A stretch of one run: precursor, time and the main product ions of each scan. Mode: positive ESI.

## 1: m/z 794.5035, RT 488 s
Product m/z | rel. int.
--- | ---
115.0748 | 4
123.0405 | 10
123.0796 | 5
131.0686 | 7
137.0557 | 6
157.1215 | 5
166.0871 | 4
179.0704 | 4
181.0837 | 10
193.0816 | 5
197.0805 | 6
209.0788 | 4
211.0917 | 7
237.1088 | 6
251.1256 | 6
253.1071 | 5
255.1205 | 10
267.1210 | 6
311.1471 | 6
325.1595 | 4
341.1520 | 5
369.1878 | 4
385.1835 | 6
403.2000 | 6
437.2121 | 4
453.2116 | 4
461.3579 | 4
794.4986 | 100

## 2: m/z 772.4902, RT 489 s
Product m/z | rel. int.
--- | ---
97.0652 | 5
113.0592 | 5
115.0749 | 6
123.0410 | 8
123.0790 | 8
131.0702 | 7
137.0559 | 9
157.1209 | 5
179.0679 | 6
181.0821 | 6
193.0822 | 7
197.0781 | 9
209.0766 | 10
223.0918 | 5
237.1111 | 7
255.1210 | 10
267.1186 | 5
271.1145 | 5
295.1529 | 6
329.1549 | 5
367.1720 | 5
369.1929 | 5
381.1865 | 7
399.1973 | 4
415.1947 | 5
443.2245 | 5
769.3762 | 4
772.4847 | 100

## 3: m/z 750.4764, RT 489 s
Product m/z | rel. int.
--- | ---
97.0632 | 3
113.0584 | 5
123.0406 | 8
123.0795 | 5
131.0696 | 8
137.0571 | 5
157.1219 | 6
175.1326 | 4
179.1078 | 3
181.0845 | 6
193.0831 | 4
195.0980 | 4
197.0773 | 6
209.0805 | 4
211.0946 | 4
223.0938 | 4
237.1082 | 4
251.1246 | 4
255.1224 | 4
295.1560 | 4
329.1555 | 4
357.1494 | 3
385.1843 | 3
387.1986 | 3
415.1942 | 5
714.4575 | 5
714.9638 | 4
750.4718 | 100

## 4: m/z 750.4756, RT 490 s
Product m/z | rel. int.
--- | ---
97.0647 | 4
115.0738 | 5
123.0410 | 7
123.0792 | 5
131.0688 | 4
137.0567 | 5
179.1059 | 4
181.0823 | 6
193.0849 | 5
195.0966 | 4
197.0778 | 12
209.0776 | 7
223.0932 | 5
235.1317 | 5
237.1086 | 4
255.1217 | 5
267.1180 | 4
295.1497 | 4
311.1454 | 4
329.1552 | 8
351.1776 | 4
357.1499 | 4
369.1908 | 5
385.1846 | 4
387.1965 | 5
415.1887 | 6
435.1972 | 4
750.4706 | 100

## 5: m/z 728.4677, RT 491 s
Product m/z | rel. int.
--- | ---
123.0404 | 12
123.0788 | 6
137.0570 | 7
181.0822 | 11
193.0828 | 6
195.0980 | 6
197.0777 | 11
209.0769 | 11
221.1161 | 5
223.0925 | 8
235.1311 | 5
237.1107 | 9
239.1244 | 5
251.1263 | 6
253.1364 | 5
255.1191 | 7
267.1181 | 5
295.1507 | 9
311.1446 | 7
329.1572 | 7
341.1542 | 5
351.1746 | 6
367.1728 | 5
369.1866 | 7
381.1893 | 5
385.1841 | 6
692.4588 | 5
728.4590 | 100

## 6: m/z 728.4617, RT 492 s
Product m/z | rel. int.
--- | ---
99.0433 | 6
123.0423 | 17
123.0795 | 14
137.0573 | 10
179.1032 | 7
181.0848 | 11
193.0835 | 9
195.0970 | 10
197.0774 | 8
209.0779 | 12
221.1162 | 6
223.0928 | 11
235.1292 | 6
237.1092 | 11
251.1233 | 6
253.1051 | 6
255.1196 | 7
267.1199 | 6
295.1532 | 8
311.1449 | 8
325.1612 | 6
329.1570 | 7
353.1896 | 6
369.1862 | 7
381.1874 | 11
383.1673 | 6
385.1808 | 10
728.4568 | 100

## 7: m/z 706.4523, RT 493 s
Product m/z | rel. int.
--- | ---
97.0644 | 7
113.0606 | 6
123.0408 | 15
123.0788 | 5
137.0550 | 7
139.0720 | 6
153.0505 | 6
157.1221 | 5
181.0824 | 11
183.0621 | 6
195.0995 | 9
197.0773 | 13
209.0781 | 8
211.0937 | 5
223.0938 | 6
235.1304 | 5
251.1248 | 6
255.1208 | 10
269.1358 | 6
271.1141 | 5
323.1508 | 6
329.1559 | 9
341.1575 | 5
351.1730 | 5
385.1849 | 6
387.2002 | 7
403.1907 | 5
706.4467 | 100

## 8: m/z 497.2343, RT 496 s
Product m/z | rel. int.
--- | ---
95.0850 | 34
109.1012 | 36
113.0589 | 35
121.0618 | 62
123.0407 | 100
123.0793 | 85
137.0952 | 35
139.0738 | 44
165.0507 | 37
177.0869 | 36
179.0670 | 34
181.0830 | 62
193.0822 | 61
197.0789 | 62
209.0784 | 79
221.1145 | 68
223.0920 | 34
235.1302 | 71
237.1090 | 99
251.0884 | 41
251.1251 | 57
255.1202 | 47
267.1179 | 65
295.1505 | 69
309.1647 | 49
325.1618 | 33
495.2516 | 42
497.2301 | 40

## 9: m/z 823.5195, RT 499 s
Product m/z | rel. int.
--- | ---
97.0641 | 5
117.0906 | 5
123.0413 | 10
131.0692 | 8
137.0561 | 5
157.1208 | 5
165.0891 | 4
175.1320 | 4
181.0825 | 9
197.0766 | 6
209.0775 | 5
237.1065 | 7
251.1271 | 4
255.1209 | 6
265.1044 | 4
267.1187 | 4
269.1355 | 6
295.1519 | 4
311.1436 | 4
385.1814 | 4
403.1917 | 8
413.1749 | 4
443.2217 | 4
459.2167 | 6
787.5107 | 5
794.5079 | 4
821.5408 | 5
823.5163 | 100

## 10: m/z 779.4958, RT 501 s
Product m/z | rel. int.
--- | ---
99.0442 | 4
121.0987 | 4
123.0409 | 7
123.0794 | 7
131.0693 | 5
137.0569 | 6
139.0724 | 4
151.0731 | 3
157.1218 | 6
179.0660 | 5
193.0805 | 3
195.0998 | 5
197.0782 | 6
209.0765 | 5
211.0901 | 3
237.1114 | 4
255.1186 | 4
267.1209 | 3
295.1498 | 3
385.1834 | 5
397.1802 | 4
401.1778 | 3
403.1931 | 6
415.1922 | 4
471.2148 | 3
777.4066 | 3
777.5172 | 4
779.4913 | 100

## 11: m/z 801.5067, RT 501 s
Product m/z | rel. int.
--- | ---
123.0400 | 20
123.0781 | 9
137.0561 | 11
157.1204 | 5
169.0859 | 5
181.0838 | 11
197.0793 | 8
209.0791 | 9
221.1118 | 5
223.0923 | 8
237.1089 | 8
251.1242 | 7
253.1028 | 7
255.1169 | 11
265.1070 | 6
309.1643 | 5
311.1427 | 5
325.1597 | 5
329.1560 | 6
341.1533 | 5
367.1712 | 6
381.1868 | 6
403.1909 | 6
425.2120 | 7
443.2285 | 6
455.2225 | 5
799.5844 | 8
801.5062 | 100

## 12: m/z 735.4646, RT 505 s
Product m/z | rel. int.
--- | ---
97.0650 | 6
99.0426 | 6
123.0415 | 19
123.0785 | 11
131.0682 | 8
163.0696 | 6
169.0857 | 5
181.0818 | 12
193.0805 | 8
195.1012 | 13
197.0769 | 12
209.0763 | 12
223.0937 | 8
237.1080 | 9
251.1254 | 6
255.1162 | 15
267.1177 | 6
269.1352 | 6
283.1161 | 5
295.1508 | 6
313.1632 | 6
329.1547 | 9
351.1785 | 5
403.1858 | 6
415.1899 | 6
732.5438 | 6
733.3506 | 6
735.4628 | 100

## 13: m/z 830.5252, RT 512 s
Product m/z | rel. int.
--- | ---
97.0640 | 4
117.0893 | 5
123.0400 | 10
123.0780 | 8
131.0693 | 5
137.0572 | 8
157.1212 | 5
181.0818 | 9
195.0965 | 9
197.0767 | 11
209.0747 | 5
211.0891 | 5
221.1135 | 5
223.0935 | 6
235.1239 | 7
237.1073 | 9
255.1171 | 5
267.1187 | 5
295.1500 | 4
329.1542 | 5
399.1936 | 5
403.1915 | 4
411.1962 | 5
443.2219 | 5
455.2205 | 6
459.2128 | 5
829.0162 | 5
830.5217 | 100

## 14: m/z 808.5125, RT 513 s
Product m/z | rel. int.
--- | ---
113.0587 | 4
115.0744 | 5
117.0888 | 4
123.0397 | 11
123.0789 | 7
131.0694 | 6
137.0556 | 8
157.1207 | 4
181.0828 | 10
183.0620 | 4
195.0965 | 5
197.0771 | 6
209.0780 | 8
223.0929 | 5
235.1259 | 4
237.1081 | 6
255.1151 | 7
267.1202 | 5
269.1335 | 4
325.1606 | 5
329.1547 | 4
381.1818 | 4
385.1786 | 5
387.1941 | 5
397.1792 | 4
403.1920 | 4
415.1950 | 4
808.5106 | 100

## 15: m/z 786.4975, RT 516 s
Product m/z | rel. int.
--- | ---
123.0392 | 13
123.0794 | 8
137.0555 | 15
157.1217 | 7
179.0645 | 5
179.1031 | 5
181.0833 | 8
193.0826 | 9
195.0986 | 7
197.0775 | 11
209.0767 | 11
211.0929 | 5
223.0900 | 9
235.1278 | 6
237.1081 | 13
251.1247 | 6
253.1028 | 11
255.1157 | 10
283.1148 | 7
295.1512 | 9
311.1450 | 10
369.1868 | 5
403.1944 | 6
409.2165 | 7
415.1905 | 5
425.2082 | 6
441.2022 | 6
786.4976 | 100

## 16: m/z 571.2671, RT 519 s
Product m/z | rel. int.
--- | ---
121.0621 | 27
123.0400 | 100
123.0785 | 55
137.0551 | 54
138.0611 | 20
139.0715 | 24
151.0751 | 21
179.1022 | 21
181.0814 | 56
193.0813 | 25
195.0971 | 50
197.0759 | 70
207.0977 | 19
209.0760 | 48
211.0905 | 34
223.0925 | 40
237.1092 | 53
255.1189 | 27
267.1176 | 45
283.1109 | 22
295.1498 | 33
309.1622 | 27
311.1463 | 39
313.1598 | 26
323.1427 | 25
325.1558 | 25
329.1521 | 61
569.3094 | 21

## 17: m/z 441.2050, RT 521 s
Product m/z | rel. int.
--- | ---
97.0632 | 23
109.0997 | 30
111.0795 | 23
113.0586 | 21
121.0605 | 28
123.0398 | 100
123.0789 | 80
125.0579 | 31
137.0551 | 42
137.1304 | 22
163.0721 | 22
165.0894 | 28
177.0855 | 31
179.0670 | 38
179.1026 | 21
181.0829 | 46
183.0598 | 29
193.0806 | 25
197.0766 | 22
209.0754 | 39
223.0912 | 33
235.1270 | 29
237.1073 | 67
251.1232 | 28
255.1198 | 27
267.1188 | 45
295.1471 | 30
441.2052 | 21

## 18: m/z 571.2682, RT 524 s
Product m/z | rel. int.
--- | ---
121.0614 | 25
123.0398 | 100
123.0774 | 33
137.0551 | 62
163.0721 | 22
177.0855 | 26
181.0831 | 56
183.0609 | 29
193.0797 | 30
195.0963 | 50
197.0760 | 53
209.0762 | 42
223.0918 | 31
237.1061 | 59
251.1224 | 34
253.1008 | 28
255.1176 | 47
267.1170 | 61
295.1487 | 44
309.1282 | 26
309.1624 | 27
311.1451 | 42
313.1602 | 28
323.1410 | 24
325.1621 | 26
327.1380 | 30
329.1553 | 48
569.2823 | 22

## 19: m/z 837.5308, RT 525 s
Product m/z | rel. int.
--- | ---
99.0413 | 4
99.0798 | 4
117.0877 | 4
123.0397 | 5
123.0782 | 8
137.0561 | 5
139.0731 | 3
157.1202 | 9
163.0707 | 3
181.0805 | 5
193.0827 | 4
195.0968 | 8
197.0750 | 6
209.0743 | 7
211.0897 | 7
223.0920 | 6
237.1068 | 4
251.1231 | 4
253.1020 | 3
255.1151 | 3
385.1791 | 4
403.1897 | 4
411.1925 | 4
425.2096 | 4
427.2156 | 4
461.2319 | 4
835.5465 | 4
837.5264 | 100

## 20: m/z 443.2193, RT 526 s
Product m/z | rel. int.
--- | ---
95.0840 | 9
99.0430 | 8
109.0993 | 12
121.0980 | 12
123.0395 | 18
123.0786 | 17
123.1149 | 17
137.0564 | 11
137.0932 | 9
139.0733 | 8
149.0935 | 9
161.1294 | 10
165.0890 | 11
177.0842 | 10
179.0663 | 13
181.0820 | 19
195.0950 | 14
197.0741 | 12
209.0768 | 15
233.1860 | 10
235.1277 | 9
237.1063 | 20
251.1231 | 8
253.1395 | 8
255.1165 | 17
295.1471 | 9
311.1435 | 8
441.3669 | 100

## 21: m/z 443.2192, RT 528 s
Product m/z | rel. int.
--- | ---
95.0835 | 16
99.0422 | 14
107.0845 | 14
109.1000 | 22
113.0580 | 10
121.0598 | 12
121.0996 | 16
123.0386 | 26
123.0784 | 33
123.1145 | 17
137.0548 | 15
137.0940 | 14
165.0505 | 11
179.0643 | 14
179.1021 | 10
181.0820 | 36
193.0809 | 15
195.0959 | 19
197.0765 | 26
209.0764 | 12
233.1903 | 11
237.1071 | 39
239.0842 | 11
251.1225 | 14
255.1153 | 25
287.2358 | 14
295.1458 | 15
441.3680 | 100

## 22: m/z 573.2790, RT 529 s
Product m/z | rel. int.
--- | ---
97.0623 | 23
99.0407 | 26
123.0394 | 100
123.0779 | 37
137.0574 | 51
139.0709 | 35
179.1024 | 26
181.0810 | 70
183.0596 | 25
191.0661 | 20
193.0817 | 26
195.0954 | 57
197.0756 | 60
209.0764 | 26
211.0893 | 23
237.1053 | 59
255.1158 | 73
267.1172 | 28
269.1298 | 21
271.1124 | 23
295.1486 | 42
311.1401 | 36
325.1549 | 22
329.1530 | 63
330.1581 | 27
571.2740 | 24
571.4099 | 21
573.2821 | 26

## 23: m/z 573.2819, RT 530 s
Product m/z | rel. int.
--- | ---
97.0626 | 22
109.0635 | 19
123.0393 | 54
123.0789 | 24
137.0560 | 43
137.0938 | 21
139.0721 | 21
165.0502 | 23
179.0641 | 21
181.0812 | 100
183.0628 | 26
193.0827 | 27
195.0975 | 54
197.0760 | 67
209.0762 | 26
221.1123 | 22
235.1265 | 24
237.1069 | 50
239.1259 | 24
255.1161 | 49
271.1119 | 25
295.1480 | 29
311.1401 | 28
313.1595 | 21
323.1412 | 29
327.1388 | 22
329.1523 | 72
571.3038 | 26

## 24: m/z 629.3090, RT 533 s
Product m/z | rel. int.
--- | ---
97.0648 | 29
123.0400 | 100
123.0798 | 31
137.0558 | 43
181.0813 | 48
183.0612 | 41
193.0822 | 27
195.0982 | 39
197.0765 | 52
209.0770 | 61
223.0604 | 24
223.0905 | 25
237.1106 | 32
251.1239 | 27
255.1196 | 39
295.1475 | 31
297.1279 | 24
309.1284 | 23
311.1477 | 30
323.1456 | 35
325.1594 | 35
327.1395 | 30
329.1529 | 70
341.1531 | 27
355.0668 | 33
385.1808 | 23
627.3024 | 25
627.4539 | 26

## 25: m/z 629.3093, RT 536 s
Product m/z | rel. int.
--- | ---
123.0412 | 100
123.0793 | 31
137.0547 | 66
137.0952 | 24
139.0732 | 22
179.1043 | 25
181.0813 | 64
193.0807 | 41
195.0982 | 53
197.0762 | 50
209.0756 | 48
223.0919 | 42
237.1076 | 37
251.1220 | 26
253.1022 | 34
255.1176 | 48
267.1182 | 36
295.1133 | 22
295.1479 | 36
309.1262 | 25
311.1439 | 44
313.1598 | 28
323.1437 | 38
325.1223 | 23
325.1620 | 28
329.1549 | 76
341.1524 | 41
369.1866 | 27

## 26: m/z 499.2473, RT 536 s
Product m/z | rel. int.
--- | ---
95.0833 | 16
97.0644 | 28
123.0401 | 100
123.0780 | 62
137.0552 | 26
139.0729 | 17
141.0884 | 15
177.0882 | 18
179.0650 | 29
179.1017 | 26
181.0824 | 50
193.0826 | 30
195.0982 | 31
197.0762 | 30
209.0748 | 20
223.0917 | 27
235.1271 | 32
237.1081 | 59
251.1230 | 22
253.1035 | 20
253.1397 | 16
255.1175 | 29
267.1179 | 20
295.1490 | 39
309.1663 | 17
369.1880 | 19
497.2333 | 16
497.2647 | 26

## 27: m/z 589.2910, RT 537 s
Product m/z | rel. int.
--- | ---
123.0404 | 11
123.0798 | 6
137.0565 | 4
169.0831 | 3
177.1257 | 3
179.0661 | 3
181.0805 | 6
183.0620 | 4
193.0819 | 4
195.0974 | 5
197.0772 | 7
209.0775 | 4
211.0921 | 4
223.0908 | 3
237.1090 | 5
253.1023 | 3
255.1178 | 4
288.1455 | 3
299.1371 | 19
300.1373 | 4
301.1519 | 100
302.1552 | 22
303.1593 | 3
311.1468 | 3
329.1529 | 9
343.1662 | 3
587.4290 | 3
587.4618 | 4

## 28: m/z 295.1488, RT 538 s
Product m/z | rel. int.
--- | ---
91.0531 | 12
93.0685 | 13
95.0475 | 11
95.0848 | 20
107.0854 | 12
109.0983 | 12
119.0849 | 12
123.0408 | 19
123.0783 | 38
123.1146 | 13
133.0996 | 15
137.0952 | 19
139.0727 | 13
145.0981 | 10
159.1154 | 15
161.0914 | 10
179.0660 | 86
179.1057 | 10
195.0963 | 35
207.1000 | 13
221.1127 | 15
223.0908 | 18
235.0921 | 25
235.1298 | 20
237.1077 | 100
293.1339 | 32
293.1754 | 11
295.1483 | 18

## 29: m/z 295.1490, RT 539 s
Product m/z | rel. int.
--- | ---
93.0673 | 10
95.0856 | 11
97.0612 | 10
107.0828 | 13
109.1005 | 16
111.0804 | 19
119.0819 | 9
121.0993 | 18
123.0413 | 19
123.0789 | 61
123.1160 | 16
137.0545 | 16
137.0936 | 13
139.0741 | 11
159.0793 | 10
159.1166 | 11
163.0717 | 9
175.1084 | 9
179.0658 | 100
179.1045 | 10
195.0972 | 20
235.0918 | 12
235.1283 | 10
237.1078 | 80
249.1099 | 12
293.1338 | 25
293.1684 | 14
295.1455 | 26

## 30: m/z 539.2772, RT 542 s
Product m/z | rel. int.
--- | ---
97.0643 | 28
109.1000 | 20
123.0404 | 100
123.0796 | 39
123.1157 | 20
137.0564 | 36
137.0963 | 21
179.1032 | 39
181.0822 | 65
191.0683 | 21
193.0821 | 33
195.0967 | 36
197.0767 | 29
209.0771 | 22
223.0938 | 34
235.1265 | 22
237.1071 | 63
251.1220 | 38
253.1000 | 26
256.2600 | 28
281.1360 | 24
282.2750 | 33
295.1108 | 50
295.1490 | 42
311.1445 | 37
311.2900 | 26
537.2620 | 32
539.2838 | 29

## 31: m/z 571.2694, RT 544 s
Product m/z | rel. int.
--- | ---
97.0639 | 24
113.0588 | 28
123.0394 | 100
123.0790 | 45
137.0567 | 44
139.0733 | 26
179.1032 | 25
181.0823 | 45
183.0610 | 26
193.0829 | 38
195.0969 | 42
197.0763 | 74
207.0989 | 27
209.0770 | 63
237.1077 | 61
251.1266 | 32
255.1161 | 42
267.1166 | 37
269.1328 | 33
283.1135 | 25
295.1480 | 35
309.1281 | 28
309.1642 | 22
311.1431 | 50
313.1552 | 27
327.1412 | 23
329.1536 | 51
569.2953 | 26

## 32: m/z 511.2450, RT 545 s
Product m/z | rel. int.
--- | ---
95.0828 | 33
109.0997 | 32
111.0800 | 26
113.0587 | 21
123.0403 | 100
123.0787 | 65
123.1144 | 33
137.0529 | 27
179.0661 | 23
179.1025 | 32
181.0805 | 40
193.0798 | 36
195.0965 | 31
207.0954 | 27
209.0767 | 61
223.0893 | 23
237.1055 | 43
251.1232 | 30
253.1021 | 27
256.2607 | 32
265.1383 | 29
267.1184 | 49
279.1181 | 26
283.1153 | 24
283.2599 | 41
293.1350 | 26
295.1509 | 37
511.2457 | 36

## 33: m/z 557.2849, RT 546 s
Product m/z | rel. int.
--- | ---
97.0629 | 42
109.0998 | 23
121.0612 | 23
123.0393 | 90
123.0787 | 61
123.1152 | 24
137.0548 | 54
138.0596 | 29
139.0721 | 25
179.1031 | 25
181.0807 | 100
195.0972 | 65
197.0752 | 69
207.0968 | 22
209.0755 | 43
211.0911 | 27
223.0907 | 38
235.1278 | 32
237.1064 | 71
251.1201 | 29
255.1178 | 45
267.1173 | 27
293.1323 | 31
295.1121 | 27
295.1510 | 43
311.1422 | 71
555.3008 | 24
557.2870 | 35

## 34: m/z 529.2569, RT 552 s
Product m/z | rel. int.
--- | ---
97.0637 | 38
109.0990 | 34
123.0401 | 100
123.0779 | 41
137.0551 | 60
137.0945 | 24
153.0533 | 23
179.0664 | 29
179.1027 | 29
181.0811 | 44
193.0806 | 35
195.0969 | 24
197.0751 | 52
207.0978 | 25
209.0758 | 65
211.0911 | 27
221.1131 | 26
223.0923 | 44
237.1072 | 29
239.0847 | 22
251.1209 | 29
253.0997 | 22
255.1163 | 38
267.1177 | 56
281.1355 | 22
283.1117 | 55
527.2646 | 23
529.2568 | 21

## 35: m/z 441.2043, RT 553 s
Product m/z | rel. int.
--- | ---
97.0638 | 23
109.0639 | 20
109.1004 | 26
121.0610 | 33
123.0396 | 100
123.0793 | 54
135.1158 | 19
137.0560 | 35
137.0938 | 25
163.0699 | 18
177.0870 | 32
179.0664 | 19
179.1021 | 30
181.0813 | 39
183.0617 | 23
193.0804 | 40
195.0974 | 40
197.0758 | 28
209.0762 | 49
223.0941 | 26
237.1083 | 48
251.1216 | 25
255.1174 | 42
267.1209 | 25
295.1505 | 35
311.1426 | 26
439.1880 | 21
439.2163 | 18

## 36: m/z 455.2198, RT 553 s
Product m/z | rel. int.
--- | ---
95.0841 | 26
97.0633 | 32
121.0606 | 26
121.0996 | 33
123.0393 | 100
123.0775 | 48
123.1141 | 23
137.0564 | 37
177.0866 | 31
181.0819 | 31
183.0607 | 33
193.0819 | 41
195.0976 | 38
197.0767 | 21
209.0759 | 71
221.1146 | 22
235.1284 | 29
237.1052 | 58
251.0859 | 24
251.1237 | 22
255.1177 | 34
267.1168 | 59
295.1495 | 23
323.1427 | 23
325.1592 | 20
453.2102 | 20
453.2348 | 24
455.2191 | 44

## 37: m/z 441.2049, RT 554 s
Product m/z | rel. int.
--- | ---
95.0861 | 25
97.0634 | 28
99.0424 | 23
109.0992 | 24
113.0584 | 20
121.0616 | 22
123.0398 | 100
123.0798 | 50
137.0564 | 32
137.0931 | 27
165.0503 | 22
177.0876 | 30
179.0661 | 42
181.0810 | 53
183.0594 | 25
193.0786 | 32
195.0976 | 34
197.0754 | 41
209.0761 | 44
235.1274 | 41
237.1085 | 50
251.1234 | 23
255.1197 | 35
267.1190 | 29
295.1495 | 26
311.1415 | 20
351.1726 | 22
439.2278 | 27

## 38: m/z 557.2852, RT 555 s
Product m/z | rel. int.
--- | ---
123.0407 | 100
123.0787 | 32
137.0545 | 77
177.0868 | 38
179.0663 | 31
181.0824 | 83
183.0618 | 32
195.0976 | 69
197.0760 | 37
209.0773 | 49
211.0903 | 28
223.0932 | 28
235.1275 | 53
237.1064 | 62
251.1210 | 49
253.1001 | 40
255.1188 | 44
267.1170 | 37
277.1402 | 28
281.1324 | 32
295.1102 | 41
295.1469 | 35
307.1495 | 31
311.1429 | 45
313.1577 | 32
329.1542 | 44
555.2708 | 38
557.2881 | 32

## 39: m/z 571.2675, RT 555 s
Product m/z | rel. int.
--- | ---
97.0625 | 31
113.0580 | 34
123.0398 | 100
123.0795 | 40
137.0556 | 45
179.0653 | 30
179.1025 | 32
181.0811 | 96
183.0598 | 33
193.0816 | 37
195.0971 | 67
197.0765 | 52
209.0755 | 68
223.0928 | 38
235.1272 | 32
237.1062 | 69
251.0861 | 28
251.1234 | 29
253.1025 | 31
255.1175 | 57
265.1038 | 34
267.1165 | 50
295.1489 | 53
309.1280 | 30
311.1426 | 46
325.1561 | 34
329.1541 | 78
341.1523 | 39

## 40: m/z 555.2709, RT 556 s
Product m/z | rel. int.
--- | ---
97.0628 | 34
121.0611 | 30
123.0400 | 78
123.0782 | 70
123.1147 | 28
137.0556 | 58
163.0715 | 39
177.0852 | 30
179.1039 | 36
181.0819 | 95
193.0803 | 39
195.0966 | 79
197.0776 | 54
207.0991 | 30
209.0772 | 45
223.0915 | 61
235.1291 | 51
237.1078 | 100
251.1225 | 45
253.1023 | 49
253.1376 | 36
255.1169 | 62
267.1158 | 36
295.1142 | 67
295.1483 | 59
309.1644 | 38
311.1436 | 64
553.2860 | 42

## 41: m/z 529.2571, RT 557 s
Product m/z | rel. int.
--- | ---
95.0834 | 29
97.0636 | 26
109.1010 | 25
111.0777 | 22
121.0604 | 22
121.0996 | 27
123.0391 | 93
123.0791 | 35
137.0563 | 33
139.0729 | 48
179.1054 | 22
181.0805 | 57
193.0813 | 25
197.0756 | 59
207.0961 | 26
209.0760 | 100
223.0887 | 37
235.1276 | 21
237.1047 | 25
253.1031 | 22
255.1180 | 46
267.1175 | 43
269.1331 | 22
271.1134 | 23
283.1110 | 29
295.1490 | 22
329.1513 | 31
527.2400 | 21

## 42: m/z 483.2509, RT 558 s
Product m/z | rel. int.
--- | ---
97.0632 | 37
109.0630 | 30
109.1011 | 29
113.0583 | 23
121.0611 | 24
123.0397 | 100
123.0780 | 54
123.1136 | 30
137.0555 | 43
137.0938 | 22
177.0872 | 33
179.0666 | 34
179.1027 | 26
181.0813 | 81
183.0606 | 26
193.0826 | 38
195.0969 | 35
197.0783 | 35
209.0760 | 59
223.0933 | 33
235.1264 | 33
237.1069 | 62
255.1178 | 30
267.1150 | 27
295.1470 | 42
351.1711 | 34
481.2690 | 41
483.2500 | 43

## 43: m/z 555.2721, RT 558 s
Product m/z | rel. int.
--- | ---
97.0635 | 29
109.1005 | 23
121.0594 | 24
123.0405 | 100
123.0787 | 28
137.0548 | 25
137.0941 | 25
177.0881 | 32
179.0643 | 27
179.1017 | 21
181.0825 | 44
193.0813 | 38
195.0957 | 32
197.0760 | 39
209.0741 | 40
223.0926 | 22
235.1274 | 27
237.1064 | 54
251.1207 | 25
253.1004 | 33
267.1181 | 31
295.1121 | 36
295.1498 | 57
309.1292 | 22
309.1633 | 25
311.1440 | 45
323.1454 | 23
553.2925 | 29

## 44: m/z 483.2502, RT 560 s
Product m/z | rel. int.
--- | ---
81.0675 | 19
95.0849 | 19
109.0986 | 30
121.0619 | 21
121.1006 | 19
123.0407 | 100
123.0790 | 61
137.0565 | 37
137.0926 | 22
139.0722 | 34
179.0684 | 22
179.1002 | 19
181.0823 | 67
193.0828 | 38
195.0955 | 38
197.0757 | 22
209.0774 | 37
221.1131 | 19
223.0908 | 30
235.1290 | 54
237.1068 | 80
255.1180 | 30
265.1022 | 21
267.1179 | 24
295.1145 | 21
295.1486 | 37
481.2630 | 32
483.2537 | 21

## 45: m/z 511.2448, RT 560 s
Product m/z | rel. int.
--- | ---
109.0988 | 23
121.1006 | 23
123.0409 | 100
123.0786 | 58
123.1150 | 30
137.0570 | 35
137.0948 | 24
137.1307 | 22
163.0694 | 29
177.0859 | 30
181.0806 | 57
191.0663 | 24
193.0827 | 61
195.0968 | 34
197.0767 | 58
209.0761 | 54
221.1110 | 27
223.0907 | 34
235.1271 | 29
237.1068 | 58
251.1250 | 32
253.1378 | 27
256.2626 | 37
265.1370 | 22
267.1182 | 67
279.1189 | 33
283.2606 | 45
509.2690 | 30

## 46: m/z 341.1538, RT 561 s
Product m/z | rel. int.
--- | ---
95.0835 | 36
97.0629 | 31
99.0435 | 21
109.0620 | 20
109.0998 | 44
111.0790 | 16
113.0588 | 14
115.0748 | 16
121.0608 | 16
121.0992 | 32
123.0408 | 27
123.0795 | 52
123.1151 | 23
125.0951 | 21
135.1154 | 23
137.0939 | 31
139.0719 | 20
145.0986 | 14
149.0937 | 19
163.0746 | 15
163.1101 | 20
181.0828 | 18
183.0607 | 47
209.0751 | 100
211.0909 | 15
255.1186 | 15
339.1755 | 19
341.1537 | 35

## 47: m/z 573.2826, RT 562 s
Product m/z | rel. int.
--- | ---
97.0629 | 22
109.0987 | 22
123.0399 | 100
123.0782 | 38
137.0557 | 57
137.0932 | 22
139.0729 | 32
181.0816 | 54
193.0813 | 32
195.0965 | 67
197.0759 | 61
209.0758 | 31
223.0921 | 26
237.1060 | 45
251.1247 | 27
253.1037 | 23
255.1179 | 70
267.1180 | 33
269.1305 | 22
283.1122 | 28
295.1540 | 28
311.1434 | 41
313.1591 | 31
325.1587 | 34
327.1383 | 23
329.1538 | 69
571.4614 | 52
573.2815 | 22

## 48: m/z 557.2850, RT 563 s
Product m/z | rel. int.
--- | ---
123.0402 | 100
123.0794 | 85
137.0559 | 50
137.0940 | 33
177.0876 | 29
179.0657 | 33
179.1026 | 29
181.0814 | 80
183.0616 | 31
193.0829 | 36
195.0976 | 83
197.0772 | 54
209.0762 | 59
211.0942 | 28
223.0930 | 39
235.1259 | 35
237.1082 | 86
253.1015 | 39
253.1373 | 28
255.1174 | 67
267.1159 | 30
279.1162 | 36
295.1112 | 34
295.1488 | 77
309.1643 | 29
311.1436 | 61
555.2738 | 50
557.2780 | 30

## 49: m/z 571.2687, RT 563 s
Product m/z | rel. int.
--- | ---
97.0638 | 27
123.0401 | 100
123.0798 | 45
123.1148 | 26
137.0558 | 61
139.0728 | 28
177.0875 | 26
179.0656 | 30
179.1027 | 34
181.0820 | 69
183.0604 | 26
193.0806 | 48
195.0977 | 50
197.0762 | 42
209.0770 | 61
223.0912 | 39
237.1067 | 54
239.0881 | 28
251.1222 | 32
255.1162 | 42
267.1176 | 45
295.1492 | 47
309.1659 | 37
311.1440 | 49
313.1602 | 36
325.1575 | 34
329.1521 | 66
569.2947 | 42

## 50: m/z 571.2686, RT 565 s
Product m/z | rel. int.
--- | ---
109.1014 | 21
121.0611 | 36
123.0398 | 100
123.0787 | 56
137.0554 | 59
139.0733 | 24
177.0840 | 21
179.1040 | 21
181.0807 | 73
193.0816 | 44
195.0957 | 45
197.0768 | 79
209.0755 | 53
223.0916 | 28
237.1094 | 37
253.1394 | 26
255.1170 | 36
265.1023 | 26
267.1178 | 48
281.1327 | 26
283.1127 | 29
295.1134 | 22
295.1492 | 27
309.1656 | 26
311.1455 | 33
325.1573 | 27
327.1371 | 22
329.1524 | 64

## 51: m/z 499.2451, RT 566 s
Product m/z | rel. int.
--- | ---
95.0834 | 33
97.0631 | 32
99.0424 | 30
123.0402 | 100
123.0794 | 64
137.0538 | 47
137.0948 | 30
139.0743 | 35
153.0509 | 29
177.0880 | 36
179.0650 | 47
179.1027 | 41
181.0817 | 92
193.0791 | 36
195.0972 | 58
197.0763 | 43
209.0753 | 55
223.0928 | 37
235.1259 | 38
237.1060 | 86
251.1220 | 34
253.1008 | 39
255.1170 | 56
267.1167 | 34
295.1462 | 50
351.1715 | 29
497.2691 | 27
499.2437 | 33

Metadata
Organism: Homo sapiens
Instrument: maXis
Preparation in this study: Dry fecal swabs extracted with 90% ethanol, resuspended in 50% methanol; internal standards sulfonamides; C18 reverse-phase UHPLC, Bruker maXis Impact HD, positive ESI.
This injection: method: C18 RP-UHPLC, positive ESI, Bruker maXis Impact HD; material: feces (swab extract); extract: 90% ethanol, resuspended in 50% methanol
Title: feeding study
MassIVE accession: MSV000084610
